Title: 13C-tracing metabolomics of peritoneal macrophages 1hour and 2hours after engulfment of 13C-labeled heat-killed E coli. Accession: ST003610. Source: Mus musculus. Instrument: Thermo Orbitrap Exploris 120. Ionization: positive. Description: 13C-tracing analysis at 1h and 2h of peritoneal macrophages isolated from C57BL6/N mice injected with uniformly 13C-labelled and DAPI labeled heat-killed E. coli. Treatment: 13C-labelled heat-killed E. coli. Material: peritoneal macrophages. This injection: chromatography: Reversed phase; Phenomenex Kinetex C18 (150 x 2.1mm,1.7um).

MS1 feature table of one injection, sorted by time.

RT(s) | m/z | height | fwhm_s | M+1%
237 | 156.991 | 1.2e6 | 3 | -
237 | 113.017 | 8.3e5 | 7 | -
237 | 769.151 | 1.2e5 | 2 | -
237 | 113.518 | 9.3e4 | 2 | -
237 | 96.011 | 7.6e4 | 3 | -
237 | 181.996 | 1.9e5 | 2 | -
237 | 111.549 | 7.2e4 | 4 | -
237 | 187.957 | 7.2e4 | 12 | -
237 | 131.035 | 1.7e5 | 2 | -
238 | 101.012 | 1.7e5 | 6 | -
238 | 67.996 | 1.1e5 | 14 | -
238 | 182.990 | 1.4e5 | 6 | -
238 | 149.956 | 1.2e5 | 4 | -
238 | 78.500 | 7.7e4 | 2 | -
238 | 161.494 | 7.1e4 | 1 | -
238 | 98.016 | 2.3e5 | 12 | -
238 | 201.991 | 1.1e5 | 10 | -
238 | 173.959 | 8.6e4 | 6 | -
238 | 117.026 | 6.7e4 | 2 | -
238 | 83.038 | 1.3e5 | 4 | -
238 | 69.495 | 8.8e4 | 1 | -
238 | 288.889 | 5.8e4 | 8 | -
239 | 167.982 | 1.1e5 | 9 | -
239 | 173.957 | 6.5e4 | 2 | -
239 | 156.991 | 1.0e6 | 2 | -
239 | 227.983 | 4.2e5 | 21 | -
239 | 74.096 | 1.1e5 | 8 | -
239 | 143.981 | 8.6e4 | 4 | -
239 | 114.961 | 7.9e4 | 7 | -
239 | 273.949 | 5.7e4 | 2 | -
239 | 201.008 | 9.3e5 | 16 | -
239 | 119.536 | 6.2e5 | 25 | -
239 | 156.976 | 2.4e5 | 9 | -
239 | 770.901 | 1.5e5 | 2 | -
239 | 78.999 | 1.1e5 | 4 | -
239 | 329.160 | 1.1e5 | 8 | -
239 | 112.021 | 9.2e4 | 2 | -
239 | 235.000 | 8.4e4 | 3 | -
240 | 98.015 | 2.1e5 | 3 | -
240 | 404.236 | 1.6e5 | 5 | -
240 | 195.102 | 1.1e5 | 2 | -
240 | 102.533 | 9.5e4 | 6 | -
240 | 101.011 | 8.6e4 | 6 | -
240 | 132.978 | 8.5e4 | 9 | -
240 | 126.956 | 6.1e4 | 2 | -
240 | 168.484 | 2.2e5 | 8 | -
240 | 181.996 | 1.5e5 | 4 | -
240 | 122.964 | 1.1e5 | 8 | -
240 | 131.022 | 9.8e4 | 4 | -
240 | 127.967 | 9.2e4 | 3 | -
240 | 193.504 | 8.2e4 | 3 | -
240 | 280.097 | 7.5e4 | 2 | -
240 | 131.023 | 6.0e4 | 2 | -
240 | 145.930 | 5.8e4 | 3 | -
240 | 128.951 | 9.3e5 | 15 | -
240 | 137.987 | 2.1e5 | 10 | -
240 | 184.961 | 2.1e5 | 12 | -
240 | 107.518 | 2.0e5 | 9 | -
240 | 219.019 | 1.5e5 | 15 | -
240 | 154.986 | 1.3e5 | 4 | -
240 | 117.935 | 1.1e5 | 12 | -
240 | 92.522 | 8.8e4 | 4 | -
240 | 300.921 | 8.7e4 | 7 | -
240 | 156.011 | 8.6e4 | 9 | -
240 | 394.788 | 8.3e4 | 6 | -
240 | 172.995 | 7.6e4 | 6 | -
240 | 386.874 | 7.2e4 | 7 | -
240 | 119.029 | 3.2e5 | 4 | -
240 | 182.988 | 2.7e5 | 3 | -
240 | 359.819 | 1.1e5 | 8 | -
240 | 296.860 | 1.0e5 | 8 | -
240 | 78.500 | 9.1e4 | 2 | -
241 | 326.920 | 2.0e5 | 16 | -
241 | 131.035 | 1.5e5 | 2 | -
241 | 92.504 | 1.2e5 | 9 | -
241 | 316.891 | 8.3e4 | 8 | -
241 | 214.004 | 7.2e4 | 3 | -
241 | 481.725 | 6.2e4 | 4 | -
241 | 115.979 | 6.0e4 | 8 | -
241 | 87.004 | 8.4e5 | 36 | -
241 | 147.971 | 7.0e5 | 8 | -
241 | 277.860 | 1.7e5 | 16 | -
241 | 182.980 | 1.1e5 | 3 | -
241 | 146.973 | 1.0e5 | 5 | -
241 | 261.465 | 9.6e4 | 4 | -
241 | 170.980 | 7.4e4 | 7 | -
241 | 113.518 | 7.3e4 | 2 | -
241 | 250.973 | 7.2e4 | 9 | -
241 | 194.983 | 6.9e4 | 3 | -
241 | 172.991 | 6.8e4 | 8 | -
241 | 199.013 | 6.3e4 | 11 | -
241 | 146.961 | 2.0e5 | 11 | -
241 | 159.962 | 1.9e5 | 16 | -
241 | 119.025 | 1.5e5 | 4 | -
241 | 155.003 | 1.4e5 | 12 | -
241 | 154.986 | 1.1e5 | 3 | -
241 | 174.021 | 1.1e5 | 12 | -
241 | 246.862 | 1.1e5 | 9 | -
241 | 770.734 | 9.8e4 | 2 | -
241 | 76.039 | 8.6e4 | 8 | -
241 | 89.003 | 8.6e4 | 3 | -
241 | 69.495 | 8.6e4 | 5 | -
241 | 355.876 | 7.6e4 | 6 | -
241 | 117.026 | 7.4e4 | 2 | -
241 | 156.966 | 5.1e5 | 15 | -
241 | 204.967 | 4.0e5 | 21 | -
241 | 217.998 | 2.5e5 | 14 | -
241 | 183.982 | 1.8e5 | 5 | -
241 | 660.773 | 1.7e5 | 6 | -
241 | 258.886 | 1.5e5 | 7 | -
241 | 155.974 | 1.3e5 | 18 | -
241 | 172.996 | 9.8e4 | 5 | -
241 | 132.975 | 9.1e4 | 9 | -
241 | 278.897 | 7.7e4 | 6 | -
241 | 148.472 | 7.6e4 | 4 | -
241 | 486.961 | 6.0e4 | 2 | -
242 | 156.991 | 8.7e5 | 9 | -
242 | 99.011 | 6.4e5 | 19 | -
242 | 299.913 | 3.4e5 | 13 | -
242 | 154.993 | 3.0e5 | 2 | -
242 | 242.035 | 2.3e5 | 11 | -
242 | 114.972 | 1.8e5 | 4 | -
242 | 200.991 | 1.5e5 | 6 | -
242 | 320.884 | 1.4e5 | 9 | -
242 | 133.975 | 1.3e5 | 5 | -
242 | 170.469 | 1.1e5 | 6 | -
242 | 169.998 | 1.1e5 | 15 | -
242 | 197.001 | 1.0e5 | 10 | -
242 | 175.492 | 9.9e4 | 7 | -
242 | 88.076 | 8.9e4 | 5 | -
242 | 202.011 | 8.2e4 | 4 | -
242 | 183.021 | 6.0e4 | 6 | -
242 | 290.913 | 5.8e4 | 2 | -
242 | 77.001 | 1.5e5 | 8 | -
242 | 449.814 | 9.6e4 | 9 | -
242 | 125.536 | 8.1e4 | 8 | -
242 | 153.011 | 6.9e4 | 6 | -
242 | 264.873 | 6.4e4 | 8 | -
242 | 200.996 | 6.4e5 | 16 | -
242 | 148.977 | 5.3e5 | 29 | -
242 | 303.884 | 1.8e5 | 11 | -
242 | 129.979 | 1.7e5 | 26 | -
242 | 197.993 | 1.7e5 | 10 | -
242 | 302.896 | 1.1e5 | 10 | -
242 | 100.932 | 9.0e4 | 7 | -
242 | 167.986 | 5.8e4 | 5 | -
243 | 160.972 | 1.3e5 | 8 | -
243 | 163.990 | 1.2e5 | 3 | -
243 | 190.993 | 1.0e5 | 6 | -
243 | 363.790 | 9.9e4 | 8 | -
243 | 160.970 | 8.6e4 | 11 | -
243 | 269.211 | 7.2e4 | 4 | -
243 | 202.011 | 6.8e4 | 2 | -
243 | 135.970 | 6.2e4 | 9 | -
243 | 119.957 | 6.1e4 | 2 | -
243 | 402.821 | 5.9e4 | 2 | -
243 | 276.897 | 5.2e5 | 14 | -
243 | 125.986 | 4.6e5 | 20 | -
243 | 294.863 | 2.8e5 | 10 | -
243 | 396.903 | 2.5e5 | 12 | -
243 | 404.816 | 2.3e5 | 8 | -
243 | 190.003 | 1.2e5 | 2 | -
243 | 72.937 | 1.0e5 | 2 | -
243 | 184.989 | 8.3e4 | 13 | -
243 | 275.889 | 8.0e4 | 12 | -
243 | 408.788 | 7.8e4 | 6 | -
243 | 661.059 | 6.7e4 | 3 | -
243 | 90.507 | 1.1e6 | 2 | -
243 | 305.899 | 5.3e5 | 11 | -
243 | 161.970 | 1.4e5 | 14 | -
243 | 174.977 | 1.2e5 | 10 | -
243 | 249.957 | 9.6e4 | 4 | -
243 | 274.901 | 9.0e4 | 6 | -
243 | 91.505 | 5.0e5 | 3 | -
243 | 109.524 | 3.2e5 | 6 | -
243 | 149.940 | 1.4e5 | 12 | -
243 | 69.495 | 8.2e4 | 4 | -
243 | 121.065 | 7.1e4 | 3 | -
243 | 89.002 | 6.4e4 | 2 | -
243 | 138.980 | 6.2e4 | 3 | -
243 | 373.887 | 6.1e4 | 5 | -
243 | 426.218 | 5.9e4 | 2 | -
244 | 234.957 | 1.7e5 | 22 | -
244 | 143.959 | 1.4e5 | 2 | -
244 | 83.536 | 1.3e5 | 2 | -
244 | 163.984 | 9.1e4 | 5 | -
244 | 98.519 | 8.7e4 | 5 | -
244 | 173.959 | 8.1e4 | 5 | -
244 | 96.515 | 7.3e4 | 2 | -
244 | 111.522 | 9.4e5 | 6 | -
244 | 159.965 | 2.6e5 | 18 | -
244 | 72.937 | 1.1e5 | 13 | -
244 | 131.035 | 1.1e5 | 4 | -
244 | 173.001 | 1.1e5 | 13 | -
244 | 289.889 | 8.5e4 | 7 | -
244 | 177.975 | 6.0e4 | 5 | -
244 | 304.892 | 7.7e5 | 13 | -
244 | 157.974 | 1.9e5 | 12 | -
244 | 329.918 | 1.1e5 | 10 | -
244 | 195.102 | 9.4e4 | 5 | -
244 | 168.999 | 7.9e4 | 4 | -
244 | 170.488 | 7.3e4 | 2 | -
244 | 130.533 | 9.7e5 | 4 | -
244 | 130.967 | 7.1e5 | 22 | -
244 | 101.012 | 1.1e5 | 5 | -
244 | 74.060 | 1.0e5 | 10 | -
244 | 154.486 | 9.6e4 | 5 | -
244 | 211.941 | 6.4e4 | 6 | -
245 | 99.011 | 6.0e5 | 3 | -
245 | 142.991 | 1.3e5 | 6 | -
245 | 202.012 | 1.1e5 | 2 | -
245 | 109.516 | 9.4e4 | 11 | -
245 | 215.980 | 6.0e4 | 5 | -
245 | 214.004 | 8.7e4 | 5 | -
245 | 202.016 | 8.6e4 | 8 | -
245 | 83.039 | 6.1e4 | 5 | -
245 | 381.800 | 6.1e4 | 3 | -
245 | 81.521 | 1.1e6 | 3 | -
245 | 133.975 | 1.4e5 | 3 | -
245 | 126.956 | 7.7e4 | 8 | -
245 | 119.516 | 6.8e4 | 2 | -
245 | 117.025 | 6.0e4 | 8 | -
245 | 119.957 | 5.7e4 | 5 | -
245 | 187.126 | 5.9e4 | 6 | -
245 | 117.026 | 5.7e4 | 2 | -
246 | 143.959 | 1.3e5 | 2 | -
246 | 81.045 | 9.2e4 | 4 | -
246 | 190.967 | 6.4e4 | 9 | -
246 | 91.505 | 4.4e5 | 4 | -
246 | 96.961 | 1.3e5 | 7 | -
246 | 120.526 | 7.8e4 | 5 | -
246 | 217.003 | 7.5e4 | 12 | -
246 | 213.946 | 6.7e4 | 5 | -
246 | 96.515 | 6.6e4 | 2 | -
246 | 264.943 | 5.9e4 | 4 | -
246 | 297.918 | 5.8e4 | 5 | -
246 | 141.983 | 1.6e5 | 4 | -
246 | 481.725 | 6.9e4 | 4 | -
246 | 255.939 | 6.6e4 | 5 | -
246 | 173.959 | 5.8e4 | 4 | -
247 | 105.520 | 1.3e5 | 4 | -
247 | 177.980 | 9.9e4 | 21 | -
247 | 89.011 | 1.2e5 | 4 | -
247 | 89.003 | 5.8e4 | 3 | -
247 | 83.038 | 9.1e4 | 6 | -
247 | 138.980 | 7.6e4 | 5 | -
247 | 99.015 | 6.7e4 | 6 | -
247 | 163.491 | 6.4e4 | 3 | -
247 | 90.507 | 1.2e6 | 6 | -
247 | 101.012 | 8.5e4 | 6 | -
248 | 97.969 | 1.1e5 | 3 | -
248 | 154.995 | 1.1e5 | 3 | -
248 | 172.995 | 8.5e4 | 3 | -
248 | 278.897 | 6.6e4 | 7 | -
248 | 182.992 | 7.2e4 | 2 | -
248 | 486.961 | 6.5e4 | 5 | -
248 | 103.051 | 5.7e4 | 2 | -
248 | 181.988 | 6.4e4 | 8 | -
249 | 182.980 | 6.7e4 | 4 | -
249 | 193.930 | 1.1e5 | 18 | -
249 | 81.521 | 1.1e6 | 3 | -
249 | 68.993 | 9.1e5 | 1 | -
249 | 111.519 | 1.9e5 | 4 | -
250 | 69.495 | 5.9e4 | 5 | -
250 | 158.964 | 9.3e4 | 2 | -
250 | 133.975 | 8.7e4 | 12 | -
250 | 120.026 | 7.8e4 | 4 | -
250 | 98.984 | 7.4e4 | 27 | -
250 | 261.465 | 5.9e4 | 3 | -
250 | 172.956 | 8.9e5 | 4 | -
250 | 91.505 | 3.7e5 | 12 | -
251 | 81.521 | 1.1e6 | 2 | -
251 | 249.957 | 5.9e4 | 8 | -
251 | 162.998 | 1.3e5 | 17 | -
251 | 105.520 | 8.8e4 | 3 | -
251 | 88.076 | 5.6e4 | 7 | -
251 | 68.993 | 8.7e5 | 2 | -
252 | 77.999 | 9.9e5 | 2 | -
252 | 100.014 | 2.2e5 | 15 | -
252 | 90.507 | 7.3e5 | 1 | -
253 | 81.521 | 1.2e6 | 1 | -
253 | 68.993 | 7.4e5 | 1 | -
253 | 101.012 | 9.0e4 | 2 | -
253 | 171.993 | 9.4e5 | 6 | -
253 | 109.023 | 1.2e6 | 1 | -
253 | 94.546 | 7.3e4 | 15 | -
254 | 90.507 | 8.0e5 | 1 | -
254 | 84.081 | 6.5e5 | 1 | -
254 | 172.956 | 7.0e5 | 3 | -
254 | 101.012 | 6.9e4 | 1 | -
255 | 81.521 | 1.1e6 | 2 | -
255 | 131.974 | 1.1e6 | 2 | -
255 | 84.081 | 6.4e5 | 1 | -
255 | 186.956 | 1.2e6 | 3 | -
256 | 82.537 | 7.2e5 | 24 | -
257 | 131.974 | 1.0e6 | 6 | -
257 | 101.012 | 6.5e4 | 4 | -
257 | 143.959 | 6.9e4 | 5 | -
257 | 81.521 | 1.1e6 | 4 | -
257 | 172.956 | 6.3e5 | 4 | -
258 | 98.016 | 7.9e4 | 6 | -
258 | 176.972 | 7.4e5 | 1 | -
258 | 99.011 | 2.4e5 | 3 | -
258 | 156.991 | 2.6e5 | 2 | -
259 | 101.012 | 7.4e4 | 3 | -
259 | 90.507 | 6.0e5 | 1 | -
259 | 100.510 | 9.9e5 | 2 | -
260 | 181.996 | 7.9e4 | 2 | -
260 | 156.991 | 2.4e5 | 10 | -
260 | 70.013 | 2.2e5 | 9 | -
260 | 158.964 | 6.7e4 | 1 | -
260 | 141.114 | 2.5e5 | 24 | -
261 | 97.515 | 1.1e6 | 6 | -
261 | 83.038 | 7.3e4 | 9 | -
261 | 202.078 | 8.9e5 | 17 | -
261 | 77.999 | 5.4e5 | 10 | -
261 | 90.507 | 6.0e5 | 3 | -
261 | 181.996 | 8.5e4 | 1 | -
261 | 119.029 | 7.6e4 | 2 | -
261 | 84.081 | 8.9e5 | 7 | -
261 | 176.972 | 6.4e5 | 4 | -
261 | 172.956 | 4.3e5 | 1 | -
262 | 100.510 | 9.2e5 | 5 | -
262 | 94.045 | 4.7e5 | 18 | -
262 | 81.521 | 1.1e6 | 5 | -
262 | 131.974 | 6.5e5 | 2 | -
262 | 181.996 | 8.1e4 | 2 | -
262 | 101.012 | 6.3e4 | 2 | -
263 | 143.959 | 6.1e4 | 18 | -
263 | 82.022 | 5.6e4 | 5 | -
264 | 90.507 | 5.0e5 | 2 | -
264 | 115.964 | 2.5e5 | 6 | -
264 | 181.996 | 7.8e4 | 3 | -
265 | 184.986 | 4.0e5 | 5 | -
265 | 172.956 | 4.0e5 | 3 | -
265 | 81.521 | 1.0e6 | 2 | -
265 | 119.029 | 6.4e4 | 4 | -
265 | 68.993 | 3.5e5 | 3 | -
266 | 99.531 | 3.1e5 | 7 | -
266 | 112.520 | 8.2e4 | 2 | -
267 | 131.974 | 5.2e5 | 2 | -
267 | 181.996 | 6.4e4 | 2 | 31
267 | 68.993 | 3.2e5 | 3 | -
268 | 99.014 | 7.7e5 | 1 | -
268 | 88.509 | 5.0e5 | 3 | 9
268 | 148.977 | 2.8e5 | 5 | -
268 | 159.969 | 6.8e5 | 10 | -
269 | 181.996 | 6.3e4 | 1 | -
269 | 131.974 | 4.8e5 | 1 | -
270 | 102.034 | 9.6e5 | 2 | -
270 | 176.972 | 6.2e5 | 2 | -
270 | 184.986 | 3.2e5 | 2 | -
270 | 131.974 | 4.7e5 | 2 | 3
270 | 81.521 | 1.0e6 | 1 | -
270 | 176.972 | 5.7e5 | 2 | -
270 | 115.964 | 1.8e5 | 5 | -
271 | 68.993 | 2.0e5 | 2 | -
271 | 148.977 | 2.6e5 | 2 | -
271 | 181.996 | 6.1e4 | 5 | -
271 | 81.521 | 1.0e6 | 8 | -
272 | 102.034 | 7.6e5 | 1 | -
272 | 141.114 | 2.6e5 | 2 | -
273 | 102.034 | 7.4e5 | 4 | -
273 | 184.986 | 3.2e5 | 3 | -
273 | 118.528 | 3.6e5 | 15 | -
273 | 131.974 | 4.3e5 | 4 | -
273 | 172.956 | 2.8e5 | 3 | -
273 | 148.977 | 2.5e5 | 4 | -
273 | 70.013 | 2.5e5 | 4 | -
274 | 97.515 | 6.0e5 | 6 | -
274 | 202.078 | 8.0e5 | 5 | -
274 | 112.018 | 6.3e5 | 3 | -
274 | 141.114 | 2.6e5 | 2 | -
274 | 68.994 | 2.3e5 | 3 | -
275 | 77.999 | 3.9e5 | 16 | -
275 | 184.986 | 3.2e5 | 3 | -
275 | 70.013 | 2.6e5 | 3 | -
276 | 99.531 | 3.1e5 | 12 | -
276 | 68.993 | 2.1e5 | 3 | -
276 | 112.520 | 6.7e4 | 3 | -
277 | 102.034 | 5.9e5 | 2 | -
278 | 202.078 | 7.6e5 | 3 | -
278 | 176.972 | 6.8e5 | 5 | -
278 | 112.018 | 6.0e5 | 19 | -
278 | 97.515 | 5.1e5 | 5 | -
278 | 184.986 | 3.2e5 | 7 | -
278 | 148.977 | 2.8e5 | 5 | -
278 | 467.801 | 2.2e5 | 1 | -
278 | 485.812 | 2.1e5 | 1 | -
278 | 91.505 | 1.4e5 | 11 | -
278 | 317.900 | 9.8e4 | 1 | -
278 | 508.828 | 9.3e4 | 1 | -
278 | 299.889 | 7.6e4 | 1 | -
278 | 224.992 | 7.1e4 | 1 | -
278 | 112.520 | 5.6e4 | 5 | -
279 | 102.034 | 5.8e5 | 5 | -
279 | 159.969 | 5.6e5 | 7 | -
279 | 87.004 | 4.4e5 | 5 | -
280 | 84.081 | 1.1e6 | 19 | -
280 | 68.993 | 1.7e5 | 2 | -
